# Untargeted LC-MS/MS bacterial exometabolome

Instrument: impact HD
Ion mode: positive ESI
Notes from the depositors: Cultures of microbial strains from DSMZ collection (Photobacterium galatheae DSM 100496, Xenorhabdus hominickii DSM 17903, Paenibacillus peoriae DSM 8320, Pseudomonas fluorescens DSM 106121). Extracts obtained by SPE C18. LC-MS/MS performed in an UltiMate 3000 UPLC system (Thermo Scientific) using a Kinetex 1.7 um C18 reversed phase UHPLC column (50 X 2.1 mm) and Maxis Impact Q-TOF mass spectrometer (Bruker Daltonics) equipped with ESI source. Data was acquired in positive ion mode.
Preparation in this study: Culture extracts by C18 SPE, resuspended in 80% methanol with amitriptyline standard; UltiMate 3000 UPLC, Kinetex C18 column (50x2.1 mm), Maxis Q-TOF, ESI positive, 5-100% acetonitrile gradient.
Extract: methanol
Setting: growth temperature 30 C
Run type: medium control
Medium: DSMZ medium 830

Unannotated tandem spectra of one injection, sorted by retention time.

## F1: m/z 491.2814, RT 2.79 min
[70.0136,141]
[72.0289,31]
[84.0328,29]
[86.0491,377]
[87.0522,25]
[110.0291,34]
[120.0405,999]
[121.0447,104]
[129.0636,56]
[132.0648,45]
[136.0385,57]
[143.0827,15]
[155.0474,19]
[155.0838,19]
[156.0447,16]
[159.0590,26]
[166.0546,130]
[167.0606,20]
[173.0970,20]
[182.0528,19]
[185.1352,105]
[186.1394,18]
[201.0971,32]
[211.1188,39]
[213.1332,20]
[217.1083,17]
[229.1294,23]
[233.1042,21]
[233.1419,51]
[245.0919,21]
[263.1192,75]
[264.1219,22]
[279.1161,767]
[279.1519,960]
[280.1191,141]
[280.1556,160]

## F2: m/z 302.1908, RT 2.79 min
[69.0174,19]
[70.0138,17]
[75.0047,19]
[83.9964,19]
[84.0329,119]
[86.0490,751]
[87.0534,23]
[110.0294,109]
[111.0297,15]
[112.0452,24]
[120.0412,104]
[121.0415,13]
[129.0637,94]
[130.0273,21]
[132.0628,153]
[138.0596,14]
[142.0283,15]
[142.0875,15]
[143.0821,999]
[144.0449,13]
[144.0863,67]
[152.1071,13]
[158.0611,34]
[159.0569,42]
[171.0798,25]
[175.0877,29]
[183.0617,55]
[184.0694,15]
[188.0398,34]
[189.0968,53]
[195.0878,13]
[196.0802,15]
[209.0612,13]
[211.1179,26]
[254.1211,14]
[288.1914,17]

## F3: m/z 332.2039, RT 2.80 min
[70.0130,44]
[84.0323,64]
[86.0490,681]
[87.0518,43]
[104.9906,109]
[110.0290,135]
[116.9456,21]
[120.0408,125]
[128.0695,122]
[129.0653,112]
[130.0277,52]
[130.0477,24]
[132.0467,35]
[132.0649,150]
[136.0397,38]
[146.0256,31]
[149.0247,407]
[150.0279,48]
[155.0488,20]
[155.0838,36]
[156.0445,22]
[157.0415,22]
[158.0639,88]
[159.0580,27]
[168.0490,29]
[169.0703,22]
[170.0278,26]
[173.0977,999]
[174.1026,94]
[183.0822,40]
[185.0746,23]
[201.0971,50]
[202.0188,51]
[211.1192,40]
[219.1084,163]
[293.1068,35]

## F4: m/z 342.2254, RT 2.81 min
[70.0134,486]
[71.0166,28]
[84.0323,14]
[86.0489,538]
[87.0526,20]
[110.0293,28]
[114.0495,19]
[120.0400,13]
[129.0648,16]
[132.0644,30]
[183.1200,999]
[184.1236,92]
[199.1537,91]
[211.1184,110]
[212.1211,13]
[229.1313,166]
[230.1344,18]
[231.1475,24]
[245.1641,118]
[246.1665,12]
[342.2253,16]

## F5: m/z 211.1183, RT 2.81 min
[70.0136,598]
[71.0162,40]
[71.9930,180]
[83.0152,25]
[86.0483,90]
[95.0140,33]
[95.0289,31]
[96.0364,31]
[98.0157,505]
[104.9903,27]
[110.0286,161]
[114.0504,398]
[115.0530,34]
[122.0459,39]
[125.0299,44]
[126.0378,37]
[127.0468,108]
[137.0333,43]
[138.0913,861]
[139.0946,59]
[150.9345,27]
[152.0388,36]
[153.0326,43]
[154.0400,599]
[155.1230,111]
[156.0458,55]
[156.1035,24]
[157.0538,28]
[166.0920,75]
[167.1214,29]
[183.1195,463]
[184.1232,38]
[194.0892,75]
[195.0625,123]
[209.1006,54]
[211.1186,999]

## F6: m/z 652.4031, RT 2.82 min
[70.0134,45]
[86.0489,28]
[120.0410,22]
[129.0654,28]
[130.0126,18]
[136.0391,25]
[147.0416,96]
[155.0467,12]
[169.1023,183]
[170.1055,21]
[171.0467,15]
[183.1191,20]
[185.1359,76]
[197.1012,110]
[198.1044,16]
[211.1177,22]
[213.1340,121]
[214.1377,11]
[226.0941,12]
[227.0774,36]
[243.1106,12]
[244.1076,999]
[245.1101,117]
[246.1144,18]
[284.1394,15]
[310.1964,178]
[311.1986,26]
[337.0914,30]
[342.2281,18]
[343.1859,14]
[381.2780,21]
[409.2732,38]
[410.2727,15]
[440.2436,132]
[441.2464,34]
[652.4061,26]

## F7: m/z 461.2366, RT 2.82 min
[70.0135,166]
[83.9955,21]
[84.0326,54]
[86.0494,138]
[101.0264,60]
[104.0097,46]
[110.0284,89]
[113.0279,24]
[116.0286,29]
[120.0407,68]
[129.0642,96]
[132.0639,21]
[136.0388,109]
[143.0820,37]
[157.0637,476]
[158.0673,44]
[159.0599,28]
[169.1015,21]
[171.0444,28]
[173.0975,39]
[183.0814,37]
[183.1207,29]
[187.1139,30]
[197.1039,24]
[199.1528,24]
[201.0984,30]
[205.0743,281]
[206.0740,22]
[211.1180,22]
[229.0958,29]
[229.1310,999]
[230.1353,167]
[231.1411,21]
[233.0728,21]
[235.0913,21]
[247.1035,20]

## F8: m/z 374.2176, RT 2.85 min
[70.0145,70]
[72.0295,49]
[83.9964,190]
[84.0321,81]
[86.0487,999]
[87.0536,52]
[102.0108,154]
[110.0296,134]
[115.0472,29]
[116.0294,124]
[120.0409,260]
[121.0453,40]
[129.0276,41]
[129.0648,148]
[131.0795,38]
[132.0644,252]
[136.0376,45]
[143.0822,66]
[147.0779,47]
[150.0240,42]
[153.0716,30]
[159.0580,35]
[166.0555,31]
[167.0507,69]
[170.0843,50]
[175.0887,35]
[181.0689,55]
[188.0431,39]
[197.1008,495]
[198.1027,75]
[199.1527,70]
[215.1145,408]
[233.1405,39]
[242.1295,49]
[243.1126,396]
[244.1131,34]

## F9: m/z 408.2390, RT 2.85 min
[70.0136,49]
[84.0328,28]
[86.0489,999]
[87.0528,82]
[110.0291,57]
[119.0096,25]
[120.0399,109]
[123.0050,29]
[129.0638,98]
[130.0257,25]
[131.0782,17]
[132.0416,24]
[136.0379,207]
[143.0817,24]
[156.0422,19]
[159.0591,25]
[165.0224,131]
[166.0268,20]
[166.0541,65]
[175.0875,19]
[182.0524,186]
[183.0592,19]
[183.1211,18]
[197.0998,34]
[199.1534,470]
[200.1560,62]
[212.1001,22]
[215.1165,20]
[227.1523,70]
[231.0923,31]
[276.1159,36]
[277.1006,28]
[295.1493,115]
[296.1466,26]
[323.1812,26]
[345.1193,46]

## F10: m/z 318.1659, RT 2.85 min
[70.0132,27]
[84.0332,52]
[86.0487,205]
[110.0300,70]
[113.0653,20]
[115.0135,21]
[117.0173,22]
[118.0243,28]
[120.0404,52]
[129.0632,63]
[130.0267,148]
[131.0305,24]
[132.0428,428]
[133.0459,34]
[136.0389,26]
[141.0664,30]
[142.0292,79]
[143.0354,37]
[144.0454,320]
[145.0491,30]
[146.0253,158]
[149.0252,20]
[150.0282,21]
[157.0992,44]
[159.0587,999]
[160.0461,42]
[160.0631,98]
[170.0287,198]
[171.0317,17]
[173.0975,16]
[187.0596,17]
[188.0417,401]
[189.0450,39]
[205.0707,51]
[273.1383,14]
[301.1385,44]

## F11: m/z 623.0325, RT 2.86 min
[155.0485,41]
[289.9248,52]
[331.9394,91]
[351.9476,70]
[393.9605,165]
[413.9680,115]
[415.9626,127]
[455.9813,163]
[457.9770,50]
[475.9861,183]
[477.9832,338]
[478.9819,42]
[540.0029,850]
[541.0073,73]
[558.0134,289]
[623.0323,999]

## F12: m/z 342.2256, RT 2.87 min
[70.0135,573]
[71.0167,38]
[72.0295,31]
[83.9967,22]
[84.0320,47]
[86.0490,686]
[87.0519,24]
[98.0154,27]
[104.9908,11]
[110.0295,56]
[114.0498,17]
[116.0300,12]
[120.0408,22]
[129.0635,31]
[132.0632,31]
[136.0395,12]
[153.1049,70]
[181.1027,22]
[183.0834,11]
[183.1198,562]
[184.1230,62]
[185.1367,59]
[197.1016,26]
[199.1537,119]
[209.1023,17]
[211.1180,83]
[212.1213,11]
[227.1508,11]
[229.1315,999]
[230.1343,104]
[231.1449,33]
[245.1644,55]
[301.0684,16]
[319.0828,41]
[342.2263,19]

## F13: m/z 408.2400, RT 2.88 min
[70.0133,63]
[84.0325,111]
[86.0492,999]
[87.0517,75]
[102.0100,47]
[110.0300,139]
[120.0406,276]
[121.0452,52]
[129.0639,153]
[130.0279,58]
[132.0418,67]
[136.0384,244]
[156.0443,59]
[157.1013,31]
[159.0586,69]
[165.0240,110]
[166.0549,183]
[169.1028,34]
[170.0304,39]
[173.0962,39]
[182.0526,185]
[188.0442,36]
[197.0987,33]
[199.1537,385]
[200.1561,41]
[201.0979,66]
[208.0750,34]
[215.1150,72]
[226.0961,37]
[227.1538,48]
[231.0907,68]
[271.0681,39]
[276.1169,45]
[277.1017,84]
[295.1479,100]
[317.0821,40]

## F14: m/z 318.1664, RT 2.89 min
[70.0137,104]
[83.9964,39]
[84.0327,161]
[86.0488,219]
[104.9900,25]
[110.0295,90]
[118.0226,35]
[120.0402,112]
[129.0637,214]
[130.0266,152]
[130.0487,39]
[132.0434,415]
[133.0471,43]
[136.0387,84]
[141.0670,38]
[142.0290,70]
[143.0347,24]
[144.0452,323]
[146.0251,130]
[149.0242,53]
[150.0289,31]
[156.0460,41]
[157.0997,44]
[159.0586,999]
[160.0617,95]
[170.0285,215]
[171.0345,35]
[188.0421,350]
[189.0474,30]
[197.1354,30]
[202.0964,29]
[205.0699,35]
[247.1210,52]
[264.1495,26]
[274.1362,34]
[301.1389,36]

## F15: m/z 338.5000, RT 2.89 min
[70.0132,451]
[84.0328,209]
[86.0486,218]
[104.0098,58]
[110.0292,876]
[111.0316,58]
[120.0410,299]
[129.0644,289]
[130.0483,156]
[132.0636,55]
[139.0878,66]
[147.0786,258]
[153.1042,99]
[155.0589,51]
[166.0553,74]
[177.0724,86]
[181.1050,88]
[182.0821,48]
[183.1191,489]
[184.0792,68]
[203.0905,61]
[209.1020,63]
[211.1185,118]
[217.1081,141]
[226.1043,108]
[226.1315,76]
[229.1309,999]
[240.1064,97]
[244.1436,701]
[245.1046,54]
[245.1499,94]
[248.1294,81]
[249.1121,66]
[266.1431,131]
[274.1339,87]
[313.1711,76]

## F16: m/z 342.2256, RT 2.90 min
[69.0176,22]
[70.0133,491]
[71.0176,23]
[72.0299,136]
[83.9958,14]
[84.0333,29]
[86.0489,999]
[87.0528,34]
[98.0152,14]
[104.9902,11]
[110.0291,46]
[114.0507,19]
[120.0402,27]
[129.0636,26]
[130.0272,13]
[132.0640,79]
[136.0392,14]
[153.1046,19]
[163.0432,11]
[167.1218,11]
[181.1036,10]
[183.0838,38]
[183.1196,573]
[184.0835,10]
[184.1231,66]
[185.1363,330]
[186.1386,12]
[199.1524,42]
[211.1186,88]
[213.1339,40]
[229.1315,673]
[230.1335,79]
[231.1471,93]
[245.1647,78]
[342.2246,19]

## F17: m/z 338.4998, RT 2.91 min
[70.0135,467]
[83.9972,52]
[84.0329,230]
[86.0491,389]
[110.0289,999]
[111.0325,67]
[120.0405,608]
[121.0454,54]
[129.0641,337]
[130.0481,185]
[132.0646,60]
[143.0819,836]
[144.0861,65]
[147.0774,343]
[155.0594,97]
[161.0725,55]
[166.0544,145]
[168.0829,59]
[177.0718,56]
[182.0816,54]
[183.1202,580]
[184.0800,91]
[211.1189,135]
[217.1080,195]
[226.1047,102]
[226.1307,108]
[229.1310,539]
[240.1078,79]
[244.1439,719]
[245.1075,81]
[245.1615,112]
[248.1299,96]
[249.1129,55]
[266.1414,177]
[274.1367,68]
[313.1702,89]

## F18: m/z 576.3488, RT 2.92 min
[70.0135,33]
[86.0494,60]
[110.0291,350]
[111.0315,24]
[116.0292,142]
[120.0397,24]
[129.0642,41]
[136.0374,18]
[138.0293,81]
[178.1034,176]
[179.1065,26]
[183.1198,614]
[184.1228,75]
[201.0958,18]
[206.1024,45]
[211.1186,749]
[212.1215,94]
[221.1043,24]
[223.1313,999]
[224.1352,125]
[229.1314,148]
[230.1339,18]
[234.1008,27]
[244.1054,19]
[251.1295,834]
[252.1327,103]
[324.2129,40]
[326.1932,346]
[327.1971,86]
[330.1772,27]
[348.1890,22]
[433.2843,24]
[439.2856,46]
[461.2805,146]
[462.2860,46]
[576.3492,211]

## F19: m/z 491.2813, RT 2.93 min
[70.0133,146]
[72.0295,14]
[86.0489,26]
[110.0291,13]
[120.0407,60]
[129.0645,19]
[132.0656,11]
[136.0386,549]
[137.0425,45]
[162.0595,11]
[178.0565,15]
[183.1203,35]
[190.0945,16]
[213.0988,12]
[229.1312,999]
[230.1341,124]
[231.1371,11]
[235.1213,148]
[236.1245,31]
[245.1076,39]
[263.1198,28]
[283.1246,11]

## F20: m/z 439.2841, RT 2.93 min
[70.0133,154]
[86.0488,100]
[98.0153,65]
[110.0288,18]
[120.0406,22]
[126.0158,92]
[129.0643,16]
[132.0645,10]
[155.1209,10]
[167.0856,23]
[167.1221,13]
[183.1201,224]
[184.1232,30]
[195.0855,36]
[211.1191,141]
[212.1219,23]
[213.0974,12]
[229.1312,999]
[230.1342,148]
[231.1368,15]
[326.1932,786]
[327.1960,145]
[328.1971,20]
[439.2827,20]

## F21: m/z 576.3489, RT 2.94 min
[70.0131,55]
[86.0491,42]
[110.0290,360]
[116.0303,148]
[120.0424,25]
[129.0645,45]
[136.0388,36]
[138.0298,78]
[155.0486,16]
[159.0590,18]
[166.0312,16]
[178.1037,165]
[179.1065,28]
[183.1199,555]
[184.1227,61]
[201.0970,19]
[206.1017,43]
[211.1189,693]
[212.1216,100]
[223.1311,999]
[224.1342,126]
[229.1316,119]
[230.1335,22]
[234.1011,25]
[244.1040,16]
[251.1292,769]
[252.1326,117]
[324.2128,48]
[326.1934,360]
[327.1964,61]
[330.1751,19]
[433.2856,35]
[439.2826,44]
[461.2811,135]
[462.2843,31]
[576.3477,172]

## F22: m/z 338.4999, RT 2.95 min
[70.0134,263]
[84.0326,188]
[86.0489,156]
[102.0117,45]
[104.0096,46]
[110.0293,999]
[120.0405,565]
[121.0439,48]
[129.0640,274]
[130.0482,173]
[136.0375,45]
[139.0871,58]
[143.0824,316]
[147.0774,342]
[155.0590,85]
[161.0746,48]
[175.0733,46]
[177.0722,139]
[181.1035,58]
[183.1205,194]
[184.0791,107]
[217.1079,206]
[226.1022,87]
[226.1308,143]
[229.1326,77]
[231.1006,63]
[240.1053,77]
[244.1443,735]
[245.1066,54]
[245.1482,92]
[248.1279,70]
[249.1140,57]
[266.1401,159]
[274.1342,53]
[298.1386,47]
[313.1717,105]

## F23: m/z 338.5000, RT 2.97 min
[70.0132,320]
[84.0331,250]
[86.0491,257]
[104.0095,62]
[110.0291,999]
[111.0323,77]
[120.0408,723]
[121.0448,82]
[129.0641,339]
[130.0486,164]
[139.0859,53]
[143.0816,439]
[147.0782,393]
[155.0592,87]
[166.0545,91]
[168.0802,54]
[175.0730,59]
[177.0725,168]
[181.1032,46]
[182.0820,65]
[183.1197,81]
[184.0785,90]
[198.0794,44]
[217.1089,181]
[226.1036,126]
[226.1314,126]
[231.1001,70]
[240.1055,106]
[244.1436,855]
[245.1069,59]
[245.1483,113]
[248.1293,107]
[249.1148,69]
[266.1420,170]
[274.1334,77]
[313.1700,86]

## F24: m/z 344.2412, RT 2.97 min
[70.0133,257]
[72.0302,229]
[83.9966,37]
[84.0328,121]
[86.0488,999]
[87.0518,88]
[91.0095,30]
[98.9319,32]
[104.9891,56]
[110.0300,291]
[120.0417,91]
[129.0636,224]
[130.0289,69]
[132.0663,76]
[136.0403,39]
[139.0499,45]
[143.0823,33]
[163.0421,76]
[170.0314,40]
[183.1208,305]
[185.1358,698]
[186.1385,59]
[195.0834,32]
[199.1526,33]
[211.1181,32]
[213.1329,59]
[223.1312,47]
[229.1304,122]
[231.1476,121]
[235.0950,35]
[240.1133,32]
[244.1429,43]
[266.1435,47]
[301.0727,71]
[319.0821,173]
[320.0860,32]

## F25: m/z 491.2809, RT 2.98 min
[70.0137,293]
[84.0330,52]
[86.0495,227]
[110.0285,127]
[120.0415,319]
[121.0420,50]
[129.0636,170]
[132.0652,54]
[136.0388,830]
[137.0425,105]
[155.0483,89]
[156.0460,70]
[159.0593,106]
[166.0543,81]
[169.1023,49]
[173.0988,56]
[183.1193,68]
[185.0647,45]
[188.0381,50]
[201.0954,90]
[205.0702,55]
[211.1180,67]
[213.0999,129]
[214.0967,57]
[229.0987,46]
[229.1315,999]
[230.1339,138]
[235.1207,239]
[245.1068,216]
[246.1081,44]
[249.1375,46]
[251.0987,50]
[263.1190,129]
[283.1257,49]
[286.1572,58]
[301.1036,95]

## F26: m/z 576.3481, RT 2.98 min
[70.0137,141]
[84.0327,99]
[86.0492,297]
[110.0291,516]
[116.0298,248]
[120.0409,136]
[129.0635,169]
[136.0383,162]
[138.0289,102]
[143.0836,91]
[155.0484,109]
[159.0575,116]
[171.0451,92]
[178.1048,203]
[183.1196,850]
[184.1243,90]
[185.0623,58]
[201.0959,83]
[206.1030,64]
[211.1185,758]
[212.1213,182]
[217.1091,54]
[223.1307,999]
[224.1332,155]
[229.1313,185]
[244.1043,64]
[245.1103,62]
[251.1298,773]
[252.1342,214]
[263.1231,71]
[314.1588,66]
[324.2130,56]
[326.1925,466]
[327.1945,81]
[461.2797,113]
[576.3504,226]

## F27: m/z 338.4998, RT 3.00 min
[70.0136,257]
[83.9959,49]
[84.0328,193]
[86.0490,145]
[102.0111,48]
[104.0085,59]
[110.0292,999]
[111.0321,48]
[116.0298,43]
[120.0410,380]
[129.0639,315]
[130.0487,156]
[139.0855,45]
[143.0822,140]
[147.0777,320]
[155.0577,80]
[161.0735,47]
[166.0540,57]
[168.0815,51]
[177.0723,64]
[181.1042,100]
[182.0826,44]
[184.0797,58]
[217.1088,141]
[226.1057,126]
[226.1317,102]
[231.1011,43]
[240.1066,83]
[244.1434,747]
[245.1075,56]
[245.1484,71]
[248.1299,92]
[249.1135,55]
[266.1406,155]
[274.1337,87]
[313.1727,117]

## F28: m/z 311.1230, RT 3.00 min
[70.0137,52]
[84.0325,83]
[86.0494,55]
[91.0085,57]
[102.0117,31]
[103.0103,55]
[104.9921,31]
[105.0265,32]
[107.0062,424]
[108.0104,60]
[110.0300,114]
[112.0449,43]
[112.9933,105]
[114.0009,196]
[119.0090,130]
[120.0406,849]
[121.0442,71]
[129.0657,33]
[130.0262,87]
[131.0119,35]
[135.0305,49]
[136.0384,999]
[137.0417,110]
[144.0434,27]
[146.0255,47]
[147.0314,63]
[148.0398,47]
[149.0259,67]
[156.0452,33]
[160.0426,29]
[177.0717,32]
[184.0814,28]
[205.0708,101]
[238.1006,168]
[239.1021,34]
[283.1285,54]

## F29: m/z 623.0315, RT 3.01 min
[86.0485,51]
[136.0395,41]
[185.0632,42]
[263.1198,194]
[287.9293,42]
[289.9256,51]
[331.9401,71]
[351.9456,58]
[378.1552,42]
[393.9597,144]
[413.9674,105]
[415.9628,100]
[455.9817,144]
[475.9866,167]
[477.9837,313]
[478.9840,47]
[540.0027,780]
[541.0053,91]
[558.0138,279]
[623.0321,999]

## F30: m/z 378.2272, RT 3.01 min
[70.0132,254]
[72.0294,81]
[84.0320,55]
[86.0489,409]
[87.0522,28]
[98.0171,37]
[103.0101,66]
[104.0097,54]
[110.0291,149]
[120.0404,999]
[121.0443,100]
[124.0739,27]
[129.0624,81]
[130.0260,30]
[132.0639,61]
[136.0380,34]
[144.0479,26]
[166.0548,80]
[169.1005,60]
[172.0844,98]
[176.0776,25]
[183.0850,70]
[183.1189,132]
[185.1360,203]
[186.1378,27]
[211.0856,28]
[211.1156,30]
[217.1100,232]
[229.1305,602]
[230.1346,105]
[231.0998,82]
[245.1048,40]
[263.1189,83]
[265.1325,44]
[279.1525,83]
[376.2153,28]

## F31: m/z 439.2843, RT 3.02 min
[70.0136,238]
[71.0154,15]
[83.9966,13]
[84.0334,18]
[86.0492,128]
[87.0528,12]
[98.0151,69]
[110.0295,40]
[116.0292,20]
[120.0408,46]
[126.0157,88]
[129.0643,30]
[130.0272,11]
[132.0641,15]
[136.0388,20]
[155.1205,14]
[159.0589,18]
[167.0841,19]
[167.1227,16]
[183.1201,364]
[184.1219,53]
[195.0853,56]
[199.1529,22]
[211.1187,207]
[212.1220,27]
[213.0966,11]
[213.1340,10]
[229.1310,999]
[230.1340,124]
[231.1416,22]
[279.1276,12]
[324.2148,13]
[326.1929,665]
[327.1965,121]
[328.2003,21]
[439.2868,31]

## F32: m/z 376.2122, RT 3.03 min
[70.0135,352]
[71.0168,31]
[72.0294,36]
[84.0332,46]
[86.0495,192]
[103.0100,34]
[104.0089,20]
[110.0286,97]
[120.0407,999]
[121.0442,75]
[129.0641,89]
[130.0270,26]
[132.0634,36]
[143.0820,24]
[144.0465,30]
[146.0250,43]
[159.0584,37]
[166.0533,25]
[169.1013,54]
[172.0837,56]
[183.0843,35]
[183.1203,119]
[185.1358,45]
[188.0406,66]
[213.1352,25]
[217.1084,347]
[218.1106,48]
[229.1307,655]
[230.1340,82]
[231.1023,48]
[233.1429,21]
[245.1089,64]
[263.1190,132]
[264.1238,25]
[279.1516,112]
[376.2142,33]

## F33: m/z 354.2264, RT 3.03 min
[70.0139,176]
[84.0327,165]
[86.0492,451]
[98.0517,720]
[98.9314,171]
[99.0537,47]
[110.0292,208]
[112.0463,40]
[116.9442,88]
[120.0406,528]
[121.0437,115]
[129.0637,123]
[130.0262,192]
[132.0431,239]
[133.0459,42]
[136.0377,73]
[142.0279,58]
[144.0454,291]
[146.0250,107]
[156.0414,47]
[159.0588,717]
[160.0608,69]
[167.1232,999]
[168.1267,112]
[170.0285,118]
[181.1052,47]
[183.1587,57]
[188.0422,143]
[195.1214,511]
[211.1532,39]
[223.1208,146]
[231.1003,50]
[257.1656,142]
[305.1193,66]
[347.1318,62]
[354.2267,86]

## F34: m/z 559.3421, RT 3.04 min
[70.0130,105]
[84.0327,108]
[86.0487,829]
[110.0300,198]
[120.0408,174]
[129.0630,213]
[136.0381,238]
[143.0817,145]
[155.0857,118]
[159.0579,128]
[171.0820,358]
[173.0973,369]
[183.0829,101]
[183.1203,110]
[201.0969,310]
[202.0556,200]
[228.1119,493]
[229.1268,136]
[240.1144,148]
[245.1625,195]
[258.1245,103]
[263.1177,174]
[269.1414,307]
[270.1255,188]
[287.1534,550]
[297.1385,999]
[298.1432,255]
[315.1512,956]
[316.1527,119]
[360.1803,210]
[382.2404,149]
[400.2467,331]
[401.2494,105]
[410.2311,195]
[428.2446,257]
[559.3387,148]

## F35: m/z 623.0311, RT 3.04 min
[263.1195,54]
[289.9246,46]
[331.9386,70]
[351.9483,56]
[393.9597,137]
[413.9678,95]
[415.9639,116]
[455.9809,140]
[457.9756,43]
[475.9875,169]
[477.9827,298]
[540.0026,775]
[541.0047,75]
[558.0144,269]
[623.0324,999]

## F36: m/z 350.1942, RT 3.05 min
[70.0131,55]
[72.0275,28]
[84.0326,57]
[86.0490,72]
[98.0517,43]
[98.9300,50]
[110.0291,138]
[115.0120,23]
[116.0266,28]
[116.9456,56]
[120.0408,827]
[121.0446,53]
[129.0643,58]
[130.0261,183]
[131.0275,25]
[132.0428,352]
[132.0643,53]
[136.0389,35]
[142.0294,75]
[143.0371,27]
[144.0444,297]
[145.0483,40]
[146.0240,148]
[156.0443,23]
[159.0581,999]
[160.0628,60]
[166.0517,26]
[167.1221,65]
[170.0280,200]
[175.0892,25]
[188.0424,58]
[191.0899,65]
[195.1215,39]
[305.1238,62]
[335.1274,55]
[347.1360,48]

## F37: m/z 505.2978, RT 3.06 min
[70.0135,140]
[86.0490,87]
[110.0297,23]
[119.0094,11]
[120.0412,17]
[129.0639,21]
[132.0641,10]
[136.0387,400]
[137.0421,38]
[183.1200,56]
[229.1313,999]
[230.1341,145]
[231.1376,14]
[244.1453,15]
[249.1382,142]
[250.1411,25]
[277.1364,17]

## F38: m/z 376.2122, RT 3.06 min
[70.0136,339]
[72.0300,71]
[83.9972,40]
[84.0322,54]
[86.0490,231]
[103.0105,35]
[110.0291,136]
[120.0406,999]
[121.0436,55]
[129.0627,63]
[130.0276,35]
[132.0430,40]
[132.0640,38]
[156.0444,27]
[159.0597,56]
[166.0560,38]
[169.1024,32]
[170.0291,38]
[172.0833,31]
[183.0844,26]
[183.1194,61]
[185.1367,110]
[188.0414,36]
[211.1178,28]
[217.1092,182]
[218.1109,26]
[219.1233,25]
[229.1309,808]
[230.1339,110]
[231.1011,75]
[233.1432,26]
[245.1055,32]
[263.1204,158]
[264.1244,25]
[279.1526,62]
[376.2118,28]

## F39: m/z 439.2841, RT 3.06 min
[70.0129,234]
[84.0327,30]
[86.0489,193]
[98.0157,53]
[110.0282,62]
[116.0308,15]
[120.0403,123]
[126.0159,64]
[129.0638,64]
[132.0656,15]
[136.0386,56]
[155.0851,18]
[156.0463,19]
[159.0594,25]
[166.0565,19]
[167.0866,31]
[183.1201,393]
[184.1247,31]
[185.1346,40]
[195.0856,27]
[197.1000,27]
[199.1545,16]
[211.1183,211]
[212.1226,15]
[213.0992,24]
[229.1312,999]
[230.1344,181]
[231.1422,20]
[235.0940,16]
[266.1370,18]
[279.1248,18]
[324.2188,15]
[326.1934,521]
[327.1974,113]
[328.1974,25]
[439.2850,24]

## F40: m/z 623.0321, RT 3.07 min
[289.9255,43]
[331.9402,64]
[351.9471,47]
[353.9428,40]
[393.9606,149]
[413.9667,95]
[415.9635,97]
[455.9799,115]
[457.9760,39]
[475.9876,162]
[477.9834,296]
[540.0029,727]
[541.0044,73]
[558.0131,253]
[623.0315,999]
